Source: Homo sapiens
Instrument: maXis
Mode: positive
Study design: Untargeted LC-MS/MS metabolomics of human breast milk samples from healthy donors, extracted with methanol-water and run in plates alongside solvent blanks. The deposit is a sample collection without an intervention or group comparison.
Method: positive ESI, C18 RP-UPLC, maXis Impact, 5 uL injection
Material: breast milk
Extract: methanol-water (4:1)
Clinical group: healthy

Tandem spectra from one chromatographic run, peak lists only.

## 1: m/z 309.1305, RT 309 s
LARGE, >20%: 309.1282
SMALL, <20%: 100.9917; 105.0672; 151.9792; 161.0956; 177.0147; 178.9074; 179.0002; 181.0293; 200.8961; 221.9833; 223.0726; 230.0770; 234.0688; 237.0996; 251.0811; 279.1557

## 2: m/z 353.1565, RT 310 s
LARGE, >20%: 353.1549
SMALL, <20%: 95.0861; 109.1032; 123.0388; 145.0967; 149.0117; 162.0049; 163.0271; 173.0262; 177.0081; 190.0119; 190.9598; 195.0020; 203.0369; 227.0907; 237.0961; 238.9981; 243.0630; 256.0947; 257.0953; 272.9347; 276.0331

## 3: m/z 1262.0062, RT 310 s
LARGE, >20%: 155.1152; 183.1473; 197.1306; 203.1201; 211.1448; 226.1175; 323.1710; 327.1630; 354.1737; 436.2565; 440.2477; 470.2373; 511.2918; 598.2986; 624.3670; 697.3656; 1059.6113; 1143.6520
SMALL, <20%: 388.1654; 540.3158; 1066.6410; 1144.6515

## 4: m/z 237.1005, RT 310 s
LARGE, >20%: 237.1005
SMALL, <20%: 83.9851; 95.0883; 105.0313; 121.0629; 131.0018; 141.0363; 151.9382; 175.0356; 178.1212; 183.0656; 201.0773; 204.8830; 204.9087; 219.0874; 222.1251; 228.0700

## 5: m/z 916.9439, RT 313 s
LARGE, >20%: 183.1491; 211.1426; 226.1178; 227.1187; 323.1708; 354.1751; 436.2517
SMALL, <20%: 110.0701; 197.1272; 198.1225; 217.1355; 226.1505; 309.1549; 339.2019; 372.1487; 440.2528; 507.2222; 511.2842; 598.3010; 624.3745; 640.3733; 697.3723

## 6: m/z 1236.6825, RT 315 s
LARGE, >20%: 183.1479; 226.1188; 341.1837; 342.1842; 436.2580; 1059.6189
SMALL, <20%: 198.1213; 211.1448; 227.1202; 242.1153; 268.1302; 286.1356; 286.1551; 309.1613; 323.1807; 324.1708; 399.2232; 624.3677; 625.3733; 862.4839; 905.4928; 946.5355

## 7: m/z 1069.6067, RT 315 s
LARGE, >20%: 183.1485; 211.1448; 226.1178; 245.1266; 323.1703; 327.1657; 436.2552; 507.2235; 511.2883; 624.3733; 640.3691
SMALL, <20%: 197.1296; 198.1232; 226.1529; 325.1848; 452.2892; 453.2469; 470.2470; 598.3010; 640.8781; 729.4063; 753.4440

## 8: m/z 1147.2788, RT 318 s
LARGE, >20%: 183.1483; 211.1427; 226.1173; 257.1218; 323.1720; 327.1666; 436.2537; 511.2862; 624.3684
SMALL, <20%: 86.0951; 197.1272; 203.1213; 226.1545; 309.1534; 310.2156; 388.1650; 454.2474; 456.7799; 507.2301; 540.3208; 1059.6160; 1143.6472

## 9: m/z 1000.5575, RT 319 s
LARGE, >20%: 183.1480; 211.1459; 226.1182; 268.1299; 286.1393; 323.1735; 354.1786; 511.2907; 598.2917
SMALL, <20%: 115.0863; 169.1329; 198.1252; 286.1700; 327.1659; 377.1796; 436.2594; 438.2639; 453.2537; 625.3662; 729.4025; 862.4855; 905.4877

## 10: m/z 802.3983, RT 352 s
LARGE, >20%: 337.2725
SMALL, <20%: 114.0564; 135.1209; 152.0726; 168.0348; 220.0335; 245.2227; 250.0445; 266.1198; 268.0598; 286.0704; 294.0846; 338.2776; 339.2749; 350.1448; 430.1117; 536.2695; 556.3038; 557.3083; 753.4415; 766.3927

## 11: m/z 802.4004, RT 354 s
LARGE, >20%: 220.0373; 337.2740; 338.2791
SMALL, <20%: 135.1130; 137.0004; 152.0672; 169.0938; 198.0703; 203.0669; 221.0378; 250.0518; 251.0600; 263.2334; 339.2828; 353.1956; 427.5019; 438.2142; 448.1098; 466.1302; 556.2964; 557.2975; 623.0422

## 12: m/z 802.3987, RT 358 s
LARGE, >20%: 337.2740; 338.2767; 556.3020
SMALL, <20%: 106.0635; 122.0590; 140.0705; 152.0697; 170.0875; 188.0906; 220.0387; 294.0756; 538.2913; 539.2927; 557.3052; 558.3080; 568.3137; 586.3138; 587.3174; 604.3149; 605.3275; 766.3689; 802.3954

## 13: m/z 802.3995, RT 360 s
LARGE, >20%: 337.2724; 338.2768; 556.3030; 557.3104
SMALL, <20%: 132.9402; 134.0578; 140.0712; 152.0724; 188.0914; 206.1003; 220.0380; 221.0392; 250.0472; 294.0762; 324.0724; 460.2859; 478.2917; 538.2934; 539.2987; 558.3153; 586.3101; 766.3784

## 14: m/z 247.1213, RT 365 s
LARGE, >20%: 211.1030; 229.1086; 247.1218
SMALL, <20%: 93.0708; 96.9956; 110.9741; 124.0857; 135.0707; 142.0773; 155.0381; 165.0082; 183.0925; 189.0786; 194.0843; 212.1013; 212.8709; 230.1235; 245.1052

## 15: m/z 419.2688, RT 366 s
LARGE, >20%: 229.1111; 247.1207; 265.1316
SMALL, <20%: 211.1002; 248.1258; 266.1353; 267.1351; 283.1432; 419.2663

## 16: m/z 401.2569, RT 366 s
LARGE, >20%: 247.1213; 265.1317
SMALL, <20%: 211.0988; 229.1112; 230.1148; 247.0852; 248.1234; 249.1546; 266.1363; 283.1440

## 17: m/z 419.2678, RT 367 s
LARGE, >20%: 247.1210; 265.1315
SMALL, <20%: 211.1001; 229.1107; 230.1145; 248.1265; 266.1360; 283.1439

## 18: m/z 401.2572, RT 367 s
LARGE, >20%: 247.1210; 265.1321
SMALL, <20%: 211.0983; 229.1114; 248.1236; 249.1544; 266.1360; 267.1345; 283.1417; 284.1407

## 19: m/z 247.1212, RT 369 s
LARGE, >20%: 211.0989; 229.1082; 247.1236
SMALL, <20%: 98.9903; 105.0013; 134.0672; 136.9300; 146.9969; 163.0300; 164.1280; 165.0022; 166.0132; 195.1176; 229.0791; 230.1117; 242.9299

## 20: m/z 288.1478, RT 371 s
LARGE, >20%: 229.1084; 247.1201; 265.1319
SMALL, <20%: 95.0834; 107.0931; 160.0724; 166.0352; 167.0399; 189.1463; 190.9630; 207.0470; 211.0969; 229.0709; 231.1024; 240.2682; 247.0773; 248.1254; 249.1389; 265.1865; 266.1315; 281.1089; 283.1384

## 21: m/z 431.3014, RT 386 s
LARGE, >20%: 131.0010; 149.0110; 167.0222; 203.1114; 223.0478; 239.1295; 257.1415; 257.2081; 275.1530; 293.1621; 294.1909; 331.1773; 349.1888
SMALL, <20%: 109.1005; 112.0277; 183.1750; 276.1560; 294.6962; 311.1820; 332.1846; 350.1921; 367.1968

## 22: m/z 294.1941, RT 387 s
LARGE, >20%: 131.0009; 149.0102; 167.0221; 223.0491; 239.1297; 257.1401; 275.1523
SMALL, <20%: 86.0109; 95.0838; 97.0259; 98.9729; 109.0996; 112.0291; 116.9846; 134.9952; 169.9981; 201.1841; 240.1399; 257.2173; 258.1440; 276.1547; 277.1566

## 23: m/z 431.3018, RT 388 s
LARGE, >20%: 112.0277; 131.0007; 149.0103; 167.0226; 203.1111; 223.0486; 239.1324; 257.1426; 257.2111; 275.1531; 293.1628; 294.1931; 331.1803; 349.1904
SMALL, <20%: 109.1001; 112.9896; 121.0338; 183.1768; 276.1582; 294.6954; 313.1687; 350.1940

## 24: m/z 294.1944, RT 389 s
LARGE, >20%: 149.0096; 167.0217; 257.1408; 275.1514
SMALL, <20%: 82.9811; 95.0858; 131.0011; 137.0130; 179.0724; 185.0370; 193.0072; 203.1767; 205.1590; 228.8936; 237.1095; 239.1316; 257.1752; 257.2077; 265.1299; 273.1382; 276.1537; 277.1706

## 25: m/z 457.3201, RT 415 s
LARGE, >20%: 275.1523; 293.1630
SMALL, <20%: 239.1314; 240.1355; 257.1424; 258.1462; 276.1559; 277.1581; 277.1848; 294.1659; 311.1724

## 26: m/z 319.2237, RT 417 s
LARGE, >20%: 257.1430; 275.1515; 293.1611; 319.2219
SMALL, <20%: 99.0252; 121.0972; 145.0112; 172.0804; 176.9827; 180.9795; 233.1076; 239.1316; 258.1428; 276.1544; 276.2025; 277.1857; 279.1510; 294.1677; 304.0556; 311.1712; 317.1721; 317.2027

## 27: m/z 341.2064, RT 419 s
LARGE, >20%: 257.1435; 275.1497; 293.1649; 341.2076
SMALL, <20%: 145.0128; 158.0145; 158.9968; 160.9708; 161.0052; 174.9845; 175.1285; 176.9883; 177.0086; 185.0080; 191.0216; 233.0412; 239.1272; 276.1527; 294.1733; 298.1663; 311.1701; 337.2126

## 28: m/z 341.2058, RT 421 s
LARGE, >20%: 257.1436; 275.1528; 293.1679; 341.2070
SMALL, <20%: 116.9695; 117.0888; 134.9948; 150.9529; 153.0880; 156.9849; 161.0072; 163.0032; 174.9867; 239.1358; 245.0489; 257.1035; 276.1577; 279.1465; 294.1671; 311.1696; 312.1796; 339.1821

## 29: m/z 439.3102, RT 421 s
LARGE, >20%: 257.1429; 275.1535; 276.1535; 293.1644
SMALL, <20%: 220.8793; 239.1349; 240.1344; 277.1575; 293.2074; 294.1651; 311.1761

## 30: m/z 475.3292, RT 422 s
LARGE, >20%: 257.1427; 275.1521; 293.1637
SMALL, <20%: 239.1300; 258.1501; 276.1563; 294.1682; 311.1758; 353.1909

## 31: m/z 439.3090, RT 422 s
LARGE, >20%: 257.1418; 275.1525; 293.1628
SMALL, <20%: 140.0640; 183.1795; 201.1814; 239.1305; 241.0493; 255.1034; 258.1416; 276.1549; 277.1557; 285.0260; 291.1259; 294.1697; 298.1582; 299.0459; 311.1758; 312.1768; 353.1968; 382.1931; 407.2000

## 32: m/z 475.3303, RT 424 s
LARGE, >20%: 257.1397; 275.1530; 293.1632
SMALL, <20%: 239.1290; 240.1351; 258.1450; 276.1553; 277.1574; 294.1698; 295.1686; 311.1787; 353.2057; 399.0301

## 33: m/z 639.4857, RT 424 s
LARGE, >20%: 275.1512; 276.1544; 293.1613; 341.2069
SMALL, <20%: 161.0401; 168.0727; 239.1286; 257.1404; 259.1502; 274.1443; 277.0119; 277.1848; 294.1648; 299.2050; 311.1715; 319.2296; 342.2092; 345.2303; 353.2028; 393.1507; 439.3034; 457.3185

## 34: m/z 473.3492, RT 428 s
LARGE, >20%: 112.0296; 167.0233; 217.1260; 223.0477; 285.1738; 303.1835; 304.1900; 322.2255; 359.2058
SMALL, <20%: 130.9998; 149.0098; 211.2068; 224.0499; 241.0632; 267.1560; 275.1512; 307.1776; 321.1939; 322.7350; 360.2107; 377.2168; 379.2249

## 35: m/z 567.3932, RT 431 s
LARGE, >20%: 283.1586; 285.1732; 301.1687; 303.1836; 321.1940
SMALL, <20%: 167.0229; 265.1490; 267.1634; 302.1708; 304.1886; 322.1890; 339.2195; 340.2237; 341.2020; 342.2080; 357.2288; 358.2377; 359.2105; 375.2442; 376.2386; 565.2729; 567.3907

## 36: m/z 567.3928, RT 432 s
LARGE, >20%: 283.1576; 285.1721; 301.1667; 303.1832
SMALL, <20%: 263.1998; 265.1419; 267.1609; 268.1626; 284.1613; 286.1772; 287.1818; 289.0881; 302.1735; 304.1856; 305.1862; 321.1931; 324.2008; 339.2064; 341.1987; 357.2389; 359.2071; 567.3918

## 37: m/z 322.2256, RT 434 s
LARGE, >20%: 131.0031; 167.0255; 223.0495; 267.1630; 285.1745; 303.1832
SMALL, <20%: 86.9766; 98.9792; 105.0675; 109.1035; 149.0109; 168.0260; 197.0734; 199.0224; 224.0560; 279.1030; 283.1567; 285.2393; 286.2450; 304.1852; 305.1835; 307.1812

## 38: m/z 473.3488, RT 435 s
LARGE, >20%: 112.0283; 149.0129; 167.0214; 217.1280; 223.0486; 267.1591; 285.1724; 303.1817; 304.1877; 321.1960; 322.2253; 359.2057; 377.2225
SMALL, <20%: 95.0901; 131.0028; 193.0351; 211.2049; 226.1319; 268.1650; 285.2410; 342.2017; 360.2106

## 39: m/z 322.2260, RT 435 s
LARGE, >20%: 131.0037; 223.0487; 267.1612; 285.1712; 303.1837
SMALL, <20%: 95.0903; 102.9857; 127.0078; 143.0683; 149.0113; 149.0372; 167.0210; 211.2044; 265.1495; 277.0945; 279.1084; 283.1570; 285.2452; 286.1749; 289.1629; 301.1725; 304.1918

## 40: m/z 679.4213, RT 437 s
LARGE, >20%: 285.1726; 303.1831; 321.1924; 341.2009; 359.2128; 375.2483
SMALL, <20%: 267.1653; 285.1344; 286.1768; 304.1943; 339.2193; 345.2282; 357.2305; 360.2112; 365.1305; 376.2552; 377.1747; 377.2208; 395.1818; 551.3993; 569.4086; 570.4068

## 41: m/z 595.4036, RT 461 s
LARGE, >20%: 317.1784; 335.1888; 336.1912
SMALL, <20%: 301.2001; 318.1806; 319.1814; 337.1935; 353.1943

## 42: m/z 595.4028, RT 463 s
LARGE, >20%: 317.1775; 335.1895
SMALL, <20%: 301.2032; 318.1843; 319.1602; 319.2080; 336.1932; 337.1921; 353.1983

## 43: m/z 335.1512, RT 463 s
LARGE, >20%: 174.9879; 185.0097; 317.1808; 318.1826
SMALL, <20%: 131.0002; 139.0055; 140.9840; 148.9953; 153.9966; 156.9771; 157.0163; 161.0135; 163.0047; 168.9953; 170.9922; 186.9954; 189.0051; 191.0016; 193.0529; 213.0302; 281.0982; 333.1422

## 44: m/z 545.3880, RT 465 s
LARGE, >20%: 317.1797; 335.1892
SMALL, <20%: 163.1017; 191.0388; 230.0447; 302.2119; 318.1828; 319.1884; 336.1950; 337.2004; 354.1961

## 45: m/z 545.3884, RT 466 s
LARGE, >20%: 317.1789; 335.1897
SMALL, <20%: 136.9896; 154.0300; 163.0828; 221.1615; 280.1314; 285.1477; 301.2039; 318.1832; 319.1974; 336.1927; 358.2018; 366.1037; 387.2672

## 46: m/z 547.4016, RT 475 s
LARGE, >20%: 293.1804; 311.1890; 329.1984
SMALL, <20%: 140.0695; 293.3550; 294.1820; 295.2044; 312.1944; 313.1911; 330.1966; 545.3687

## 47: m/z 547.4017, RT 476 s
LARGE, >20%: 311.1875; 329.1998
SMALL, <20%: 133.0199; 189.0112; 200.1069; 214.0875; 219.0638; 232.1540; 247.0490; 248.2556; 293.1786; 294.1807; 295.2011; 309.3677; 309.9782; 312.1967; 320.9624; 330.2013; 347.2008; 353.1995; 367.2171; 527.1534

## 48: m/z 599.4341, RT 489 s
LARGE, >20%: 319.1944; 337.2055
SMALL, <20%: 320.1959; 338.2075; 339.2171; 355.2138; 356.2184

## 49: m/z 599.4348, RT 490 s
LARGE, >20%: 319.1933; 337.2045; 355.2153
SMALL, <20%: 320.1991; 321.2286; 338.2068; 339.2137; 356.2146

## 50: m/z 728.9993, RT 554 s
LARGE, >20%: 337.1079; 365.1020; 728.9960
SMALL, <20%: 115.0752; 115.9587; 184.0765; 265.1391; 284.8183; 300.8105; 310.8849; 354.0591; 365.9679; 376.1772; 427.0401; 447.2876; 461.0998; 505.3372; 545.3615; 563.3715; 621.4325; 621.4814; 679.4636

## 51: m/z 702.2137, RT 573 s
LARGE, >20%: 223.0638; 225.0437; 266.9972; 285.0100; 299.0617; 300.0648; 355.0674; 356.0681; 357.0683; 359.0305
SMALL, <20%: 167.0546; 224.0773; 226.0495; 281.0504; 301.0603; 303.0260; 341.0147; 360.0304; 365.1047; 371.1052; 372.1011; 429.0901

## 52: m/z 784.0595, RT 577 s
LARGE, >20%: 117.0903; 175.1301; 184.0729; 233.1719; 244.1636; 311.2076; 370.2392; 389.2523; 447.2928; 448.2981; 505.3358; 506.3438; 563.3734; 563.3956; 603.5417; 621.4148; 622.4152; 677.4403; 679.4481; 727.4859; 738.5099; 779.5707

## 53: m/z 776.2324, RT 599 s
LARGE, >20%: 223.0626; 299.0609; 300.0663; 355.0710; 356.0715; 359.0245; 371.1003
SMALL, <20%: 167.0578; 225.0475; 268.9768; 281.0512; 285.0099; 286.0117; 303.0193; 341.0146; 357.0688; 360.0358; 361.0234; 373.0750; 415.0350; 429.0854; 431.0828

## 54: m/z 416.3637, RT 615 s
LARGE, >20%: 151.0751; 191.1064; 416.3675
SMALL, <20%: 107.0498; 111.0412; 122.0734; 123.0819; 133.0619; 137.0611; 139.0713; 148.9579; 149.0943; 150.0701; 152.0787; 159.0816; 164.0836; 177.0218; 177.0885; 207.1404; 363.8484; 371.2365; 378.1341

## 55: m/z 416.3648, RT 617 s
LARGE, >20%: 151.0764; 191.1055; 416.3680
SMALL, <20%: 103.0526; 122.0739; 123.0789; 132.8527; 150.0691; 152.0828; 153.0815; 160.0797; 164.0789; 166.0939; 173.0979; 177.0844; 190.1018; 192.1084; 205.1201; 205.1611; 250.0806; 313.1970; 373.2191

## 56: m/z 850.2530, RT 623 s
LARGE, >20%: 299.0651; 355.0698; 356.0738; 359.0282; 371.1017
SMALL, <20%: 149.0474; 167.0554; 223.0618; 239.0987; 281.0550; 285.0106; 300.0616; 341.0166; 357.0679; 360.0261; 361.0303; 372.0975; 373.0831; 415.0316; 429.0943; 430.0849; 445.1187
